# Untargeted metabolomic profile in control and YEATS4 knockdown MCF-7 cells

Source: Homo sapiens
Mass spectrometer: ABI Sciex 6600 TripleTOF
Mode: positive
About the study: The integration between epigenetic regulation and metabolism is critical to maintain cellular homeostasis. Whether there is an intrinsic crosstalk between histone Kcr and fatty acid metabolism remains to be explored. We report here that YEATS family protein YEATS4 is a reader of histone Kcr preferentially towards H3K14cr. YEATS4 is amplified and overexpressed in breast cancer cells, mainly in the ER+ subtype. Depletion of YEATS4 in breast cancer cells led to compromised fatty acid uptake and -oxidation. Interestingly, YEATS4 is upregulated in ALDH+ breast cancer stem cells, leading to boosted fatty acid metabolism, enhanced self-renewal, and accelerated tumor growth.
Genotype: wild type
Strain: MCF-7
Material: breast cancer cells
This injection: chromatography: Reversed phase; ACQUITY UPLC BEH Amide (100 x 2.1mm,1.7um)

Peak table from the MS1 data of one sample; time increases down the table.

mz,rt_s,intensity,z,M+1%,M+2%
918.268,483,1.2e3,1,52,-
307.596,484,4.6e3,-,-,-
136.935,484,2.8e3,-,-,-
1038.042,484,2.2e3,-,-,-
1002.777,484,1.2e3,-,-,-
340.040,485,8.7e3,1,16,-
306.229,485,3.1e3,-,-,-
134.033,485,3.0e3,-,-,-
835.476,485,2.6e3,-,-,-
1002.369,485,2.1e3,-,-,-
1103.434,485,1.7e3,-,-,-
441.189,485,1.6e3,-,-,-
174.093,485,1.4e3,-,-,-
152.075,485,1.4e3,-,-,-
1002.564,485,1.2e3,-,-,-
176.967,485,1.2e3,-,-,-
369.263,485,3.9e3,-,-,-
241.911,485,2.1e3,-,-,-
484.008,485,1.9e3,-,-,-
334.227,485,1.7e3,-,-,-
474.069,485,1.6e3,-,-,-
98.978,486,8.3e3,-,-,-
240.181,486,4.3e3,-,-,-
1057.097,486,4.0e3,2,114,-
351.254,486,3.4e3,1,21,-
310.213,486,2.7e3,-,-,-
371.332,486,2.5e3,-,-,-
84.047,486,2.0e3,-,-,-
878.860,486,8.7e3,-,-,-
575.123,486,2.0e3,-,-,-
345.264,486,1.4e3,-,-,-
795.472,486,1.3e3,-,-,-
717.895,487,1.1e4,2,53,-
717.644,487,8.5e3,2,119,-
358.198,487,7.6e3,-,-,-
574.516,487,7.0e3,-,-,-
956.860,487,5.9e3,1,23,-
990.100,487,4.8e3,-,-,-
957.196,487,4.8e3,-,-,-
574.718,487,4.0e3,-,-,-
